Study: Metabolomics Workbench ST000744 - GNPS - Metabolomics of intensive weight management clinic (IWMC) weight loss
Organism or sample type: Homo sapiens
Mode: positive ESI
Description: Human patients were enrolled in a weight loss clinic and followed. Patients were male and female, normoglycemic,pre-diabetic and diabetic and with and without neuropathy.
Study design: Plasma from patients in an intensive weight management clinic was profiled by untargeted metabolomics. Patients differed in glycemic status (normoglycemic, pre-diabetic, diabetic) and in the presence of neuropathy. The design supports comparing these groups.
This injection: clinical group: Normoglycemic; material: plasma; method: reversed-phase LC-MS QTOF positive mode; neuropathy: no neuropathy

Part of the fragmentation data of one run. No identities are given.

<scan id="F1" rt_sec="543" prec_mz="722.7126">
<masses>59.0624 88.1116 369.3531 425.3663 449.3657 575.5049 646.6536 704.6855 705.4973 722.7112</masses>
<heights>8.50 0.91 2.30 1.68 1.29 1.39 3.06 1.41 3.08 100.00</heights>
</scan>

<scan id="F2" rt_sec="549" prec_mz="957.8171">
<masses>88.1131 612.4637 622.4850 645.4890 646.4878 647.5035 648.5038 679.6117 940.7095 957.8120</masses>
<heights>1.86 1.49 1.87 1.57 3.31 4.01 10.19 2.87 5.36 100.00</heights>
</scan>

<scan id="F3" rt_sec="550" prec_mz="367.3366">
<masses>88.1131 89.1161 322.3111 367.3361</masses>
<heights>100.00 37.08 5.65 55.18</heights>
</scan>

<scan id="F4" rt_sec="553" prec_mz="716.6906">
<masses>59.0628 714.3892 716.6901</masses>
<heights>14.83 0.68 100.00</heights>
</scan>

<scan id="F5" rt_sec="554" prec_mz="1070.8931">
<masses>413.2656 663.4515 680.6212 1070.8945</masses>
<heights>77.83 6.99 86.43 100.00</heights>
</scan>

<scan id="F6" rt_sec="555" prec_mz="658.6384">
<masses>360.3506 640.6275 658.6451</masses>
<heights>15.80 100.00 75.98</heights>
</scan>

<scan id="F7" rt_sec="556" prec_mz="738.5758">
<masses>102.1271 464.3820 465.3856 550.4896 551.4885 577.5090 579.5228 605.5436 680.6126 738.5864</masses>
<heights>5.97 3.51 7.16 5.46 4.50 5.70 11.41 4.30 26.42 100.00</heights>
</scan>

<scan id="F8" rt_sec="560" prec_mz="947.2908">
<masses>59.0632 742.5709 791.5707 862.5041 886.3730 887.5752 887.6181 887.6635 947.2850</masses>
<heights>2.40 0.84 0.86 0.52 0.52 2.03 0.95 0.52 100.00</heights>
</scan>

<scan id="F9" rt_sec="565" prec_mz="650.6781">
<masses>264.2659 268.2986 282.2735 282.3131 296.3247 300.3314 354.3673 368.3854 632.6683 650.6784</masses>
<heights>2.01 3.57 1.37 10.13 2.17 2.42 1.30 3.14 21.55 100.00</heights>
</scan>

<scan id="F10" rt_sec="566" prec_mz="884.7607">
<masses>573.4865 575.5010 587.4665 597.4890 599.5007 601.5189 867.7073</masses>
<heights>100.00 7.83 4.52 5.32 16.65 6.03 24.70</heights>
</scan>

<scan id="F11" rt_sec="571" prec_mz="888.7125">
<masses>543.4461 573.4902 575.5038 577.5176 589.4803 591.4862 601.5114 615.4948 623.5058 871.7297</masses>
<heights>16.63 18.03 100.00 77.14 21.98 18.66 14.63 50.03 16.63 67.03</heights>
</scan>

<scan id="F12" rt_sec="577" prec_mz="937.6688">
<masses>576.5034 600.5071 601.5165 602.5231 624.5052 625.5138 626.5214 628.5352 920.7322 937.6751</masses>
<heights>4.42 2.59 8.62 14.57 2.33 5.49 13.30 4.16 12.16 100.00</heights>
</scan>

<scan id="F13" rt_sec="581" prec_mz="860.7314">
<masses>313.2767 549.4869 551.5020 573.4870 575.5027 577.5168 587.4676 843.7016 860.7226</masses>
<heights>1.72 37.11 33.54 2.09 3.89 11.44 3.59 15.94 100.00</heights>
</scan>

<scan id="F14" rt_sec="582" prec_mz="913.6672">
<masses>88.1126 599.5025 600.5032 601.5184 602.5218 896.7408</masses>
<heights>5.54 6.23 14.81 53.44 100.00 38.55</heights>
</scan>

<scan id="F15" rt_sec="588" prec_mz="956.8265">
<masses>611.5060 623.5084 635.5058 874.6929 898.7020</masses>
<heights>4.75 5.91 7.79 100.00 16.76</heights>
</scan>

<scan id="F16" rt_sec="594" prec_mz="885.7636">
<masses>59.0633 587.4961 588.4986 868.7261 882.8611 882.9372 885.7551</masses>
<heights>12.05 0.57 0.77 1.50 0.79 1.09 100.00</heights>
</scan>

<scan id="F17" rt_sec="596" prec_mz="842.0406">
<masses>313.2705 523.4788 547.4725 569.4478 571.4847 575.5223 577.5309 580.5181 599.4848 601.5203</masses>
<heights>29.01 100.00 51.12 52.13 39.17 39.30 75.96 92.15 40.12 66.99</heights>
</scan>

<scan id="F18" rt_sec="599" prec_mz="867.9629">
<masses>311.2412 523.4702 563.7887 564.8003 577.5243 579.5345 580.5314 595.4694 623.4975 851.7233</masses>
<heights>9.83 100.00 10.47 10.08 8.15 13.29 16.63 20.03 21.96 22.63</heights>
</scan>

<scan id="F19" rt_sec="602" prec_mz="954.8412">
<masses>74.0979 88.1136 102.1285 951.7227 954.8403</masses>
<heights>0.74 0.88 14.53 0.64 100.00</heights>
</scan>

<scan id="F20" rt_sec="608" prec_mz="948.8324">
<masses>599.5007 601.5174 602.5197 603.5245 625.5165 627.5262 649.5157 651.5328 653.5481 931.7725</masses>
<heights>39.66 76.10 28.41 28.81 10.00 9.41 64.37 96.32 8.54 100.00</heights>
</scan>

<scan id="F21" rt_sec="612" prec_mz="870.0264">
<masses>285.2210 551.4842 551.5098 573.4836 575.4999 575.5207 579.5259 597.4874 599.4950 853.7203</masses>
<heights>19.35 17.62 55.09 59.46 69.69 30.42 24.96 100.00 74.15 35.07</heights>
</scan>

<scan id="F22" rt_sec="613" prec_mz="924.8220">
<masses>576.5076 577.5154 578.5236 579.5263 599.5039 603.5282 625.5152 627.5345 651.5267 907.7704</masses>
<heights>42.60 64.59 88.65 76.47 29.44 37.05 49.23 72.67 39.75 100.00</heights>
</scan>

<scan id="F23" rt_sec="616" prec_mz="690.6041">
<masses>369.3518 370.3552 371.3558 690.6098</masses>
<heights>39.84 100.00 58.94 68.80</heights>
</scan>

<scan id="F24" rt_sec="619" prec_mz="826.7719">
<masses>525.4725 526.4807 550.4877 551.4896 552.4948 553.5001 579.5206 580.5228 581.5328 826.7666</masses>
<heights>6.28 9.77 4.50 13.00 15.94 11.24 5.37 9.19 5.80 100.00</heights>
</scan>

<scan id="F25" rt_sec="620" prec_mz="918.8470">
<masses>88.1129 575.4995 603.5293 612.8849 613.8886 614.8917 918.8413</masses>
<heights>41.04 2.38 4.61 3.53 49.54 33.40 100.00</heights>
</scan>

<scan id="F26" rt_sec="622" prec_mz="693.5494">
<masses>325.2114 676.7052 693.5539</masses>
<heights>8.78 2.14 100.00</heights>
</scan>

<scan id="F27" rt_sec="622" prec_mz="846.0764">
<masses>547.4784 548.4778 549.4716 549.4968 573.4816 573.5104 574.4927 575.4912 601.5101 828.8270</masses>
<heights>36.41 31.50 31.53 50.45 85.58 48.33 32.24 100.00 26.39 46.45</heights>
</scan>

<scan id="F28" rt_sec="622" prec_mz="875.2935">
<masses>263.2368 575.5000 576.5049 577.5150 578.5200 601.5159 602.5219 603.5297 857.7567 858.7605</masses>
<heights>9.48 97.07 43.46 92.97 33.72 100.00 38.65 18.04 26.34 13.21</heights>
</scan>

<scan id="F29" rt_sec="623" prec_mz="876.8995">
<masses>575.5010 576.5046 577.5087 578.5191 579.5225 601.5174 602.5202 603.5229 605.5388 859.7647</masses>
<heights>45.51 84.08 92.68 82.18 82.91 44.24 88.33 100.00 12.78 51.22</heights>
</scan>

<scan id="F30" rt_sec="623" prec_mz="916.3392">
<masses>610.8739 611.8781 612.8849 613.8909 614.8953 916.3378</masses>
<heights>12.72 80.03 75.73 42.36 5.84 100.00</heights>
</scan>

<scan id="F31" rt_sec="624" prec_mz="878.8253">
<masses>576.5009 577.5069 578.5148 579.5210 580.5256 581.5339 603.5241 604.5276 605.5318 861.7706</masses>
<heights>29.71 65.60 100.00 98.05 77.81 42.54 66.41 90.32 62.78 31.74</heights>
</scan>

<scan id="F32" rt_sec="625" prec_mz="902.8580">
<masses>600.5064 601.5139 602.5210 603.5250 604.5364 605.5396 628.5376 629.5410 867.7681 885.7800</masses>
<heights>34.52 64.22 92.31 100.00 79.05 80.70 15.74 19.86 11.83 79.38</heights>
</scan>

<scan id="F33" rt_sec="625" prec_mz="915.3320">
<masses>609.8649 610.8726 611.8787 612.8848 613.8895 915.3328</masses>
<heights>5.45 50.34 52.20 33.20 13.65 100.00</heights>
</scan>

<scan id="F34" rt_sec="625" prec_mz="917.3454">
<masses>611.8795 612.8835 613.8909 614.8934 917.3436</masses>
<heights>13.64 82.08 60.55 8.69 100.00</heights>
</scan>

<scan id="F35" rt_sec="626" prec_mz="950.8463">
<masses>577.5182 603.5344 605.5485 627.5299 629.5508 649.5192 651.5349 653.5501 677.5483 933.7929</masses>
<heights>19.37 100.00 13.19 11.17 32.70 26.96 47.12 17.30 13.15 47.16</heights>
</scan>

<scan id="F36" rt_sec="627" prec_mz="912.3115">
<masses>591.5336 607.8524 608.8594 609.8676 610.8699 611.8776 625.5179 894.8602 895.7734 912.3127</masses>
<heights>29.08 14.72 18.46 15.84 11.64 8.18 8.80 25.39 8.28 100.00</heights>
</scan>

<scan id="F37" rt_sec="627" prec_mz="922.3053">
<masses>577.5170 601.5193 616.8972 617.8992 623.5036 649.5241 905.7848 919.7877 919.8351 922.3007</masses>
<heights>4.91 0.99 0.92 0.79 0.91 2.11 0.88 0.85 0.93 100.00</heights>
</scan>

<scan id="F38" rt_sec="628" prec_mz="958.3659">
<masses>88.1122 102.1278 663.4567 673.5038 958.3756</masses>
<heights>37.82 9.48 5.24 4.82 100.00</heights>
</scan>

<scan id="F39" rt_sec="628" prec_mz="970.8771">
<masses>88.1124 970.8773</masses>
<heights>14.36 100.00</heights>
</scan>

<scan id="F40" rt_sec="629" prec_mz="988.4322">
<masses>88.1122 830.6978 830.7118 905.7603 906.7589 930.7693 988.4296</masses>
<heights>10.74 3.57 2.08 6.84 50.68 7.61 100.00</heights>
</scan>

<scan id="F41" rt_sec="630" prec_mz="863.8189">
<masses>563.4999 564.5046 565.5181 566.5214 575.5016 576.5052 578.5210 589.5166 590.5211 604.5332</masses>
<heights>39.88 75.87 35.14 66.97 28.17 54.67 49.80 48.09 100.00 32.46</heights>
</scan>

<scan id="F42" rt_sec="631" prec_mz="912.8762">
<masses>264.2687 565.5265 591.5297 613.5093 615.5355 630.6143 632.6303 830.7302 894.8519 895.7852</masses>
<heights>21.49 20.43 34.89 18.94 21.01 19.71 100.00 13.49 62.90 16.31</heights>
</scan>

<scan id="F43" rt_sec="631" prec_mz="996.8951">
<masses>88.1130 138.0594 163.1236 655.5699 856.7222 979.8211 996.8920</masses>
<heights>14.86 1.02 0.74 0.74 1.27 5.44 100.00</heights>
</scan>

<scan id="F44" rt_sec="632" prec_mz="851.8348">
<masses>549.4896 550.4926 551.5031 552.5057 577.5182 578.5215 579.5333 580.5350 606.5555 834.7651</masses>
<heights>6.36 11.65 55.03 75.68 71.14 100.00 4.15 7.44 5.51 6.19</heights>
</scan>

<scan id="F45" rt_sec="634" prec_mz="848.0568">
<masses>549.4899 550.4705 550.4959 573.4958 574.4790 574.5078 575.4929 576.5027 577.5145 602.5244</masses>
<heights>100.00 33.88 46.74 35.99 27.94 29.75 68.69 37.91 45.85 34.83</heights>
</scan>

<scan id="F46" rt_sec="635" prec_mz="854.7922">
<masses>552.4988 553.5112 554.4960 554.5176 555.5078 578.5198 579.5249 580.5247 581.5358 854.7960</masses>
<heights>5.22 8.86 3.31 7.51 6.22 4.79 15.82 25.12 16.42 100.00</heights>
</scan>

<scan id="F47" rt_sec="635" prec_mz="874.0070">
<masses>574.4868 575.5004 576.5063 576.6127 577.5238 599.4976 600.5054 601.5236 602.5175 856.7397</masses>
<heights>14.54 66.83 100.00 10.95 21.44 24.29 65.50 30.29 19.57 32.30</heights>
</scan>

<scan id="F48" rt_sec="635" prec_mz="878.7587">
<masses>576.5060 577.5141 578.5198 579.5229 580.5363 581.5391 603.5336 604.5363 605.5392 861.7814</masses>
<heights>29.34 68.05 99.70 100.00 27.48 28.19 35.45 83.42 91.18 15.38</heights>
</scan>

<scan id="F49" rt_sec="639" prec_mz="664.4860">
<masses>367.3252 367.3468 369.3531 496.2636 552.3243 607.4084 608.3954 629.5593 647.5580</masses>
<heights>7.90 4.21 100.00 11.63 10.34 13.55 8.14 4.83 11.19</heights>
</scan>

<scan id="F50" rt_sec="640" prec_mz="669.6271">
<masses>369.3508 370.3549 371.3581 372.3614 669.6269</masses>
<heights>24.62 86.47 100.00 48.32 72.75</heights>
</scan>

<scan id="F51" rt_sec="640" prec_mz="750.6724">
<masses>88.1131 102.0915 102.1294 319.1992 369.3506 382.2007 470.4246 470.4518 733.7208 750.6823</masses>
<heights>23.68 38.38 14.93 5.92 32.43 3.12 6.03 5.51 5.29 100.00</heights>
</scan>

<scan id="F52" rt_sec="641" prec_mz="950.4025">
<masses>301.1415 601.5094 603.5348 605.5502 613.8911 629.5517 631.5689 645.9446 651.5296 950.4065</masses>
<heights>3.22 2.69 2.68 5.85 18.00 4.03 3.21 31.29 4.90 100.00</heights>
</scan>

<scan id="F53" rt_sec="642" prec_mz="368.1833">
<masses>88.1128 89.1158 90.1188 102.0926 159.1114 200.1530 255.2120 323.3151 351.2318</masses>
<heights>100.00 45.81 6.59 4.35 4.31 4.59 5.46 5.13 4.03</heights>
</scan>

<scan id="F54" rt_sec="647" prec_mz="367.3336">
<masses>88.1130 89.1163 367.3375</masses>
<heights>100.00 34.28 20.68</heights>
</scan>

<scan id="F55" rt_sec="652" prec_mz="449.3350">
<masses>59.0635 88.1163 102.1278 449.3339</masses>
<heights>46.53 3.55 10.96 100.00</heights>
</scan>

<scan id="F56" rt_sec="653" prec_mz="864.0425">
<masses>563.5410 564.5403 577.5219 578.5192 589.5547 590.5571 604.5318 846.8018</masses>
<heights>36.51 77.83 9.32 19.72 41.23 100.00 4.23 25.14</heights>
</scan>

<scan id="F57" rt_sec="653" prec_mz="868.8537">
<masses>579.5341 580.5367 581.5396</masses>
<heights>34.69 94.15 100.00</heights>
</scan>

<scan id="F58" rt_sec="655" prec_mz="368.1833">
<masses>88.1131 89.1171 102.0945 323.3183 351.2366</masses>
<heights>100.00 45.46 7.82 4.04 10.11</heights>
</scan>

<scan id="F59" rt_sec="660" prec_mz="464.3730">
<masses>74.0983 88.1143 207.0332 429.0902 447.1114 447.3486 464.3779</masses>
<heights>65.53 5.07 2.86 9.42 8.41 3.61 100.00</heights>
</scan>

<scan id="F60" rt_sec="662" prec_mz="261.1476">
<masses>98.9757 135.1210 140.0039 160.0383 201.0019 201.0234 201.0616 201.0786 242.9709 244.1242</masses>
<heights>100.00 25.72 26.18 25.66 35.29 35.29 20.92 45.75 34.48 30.26</heights>
</scan>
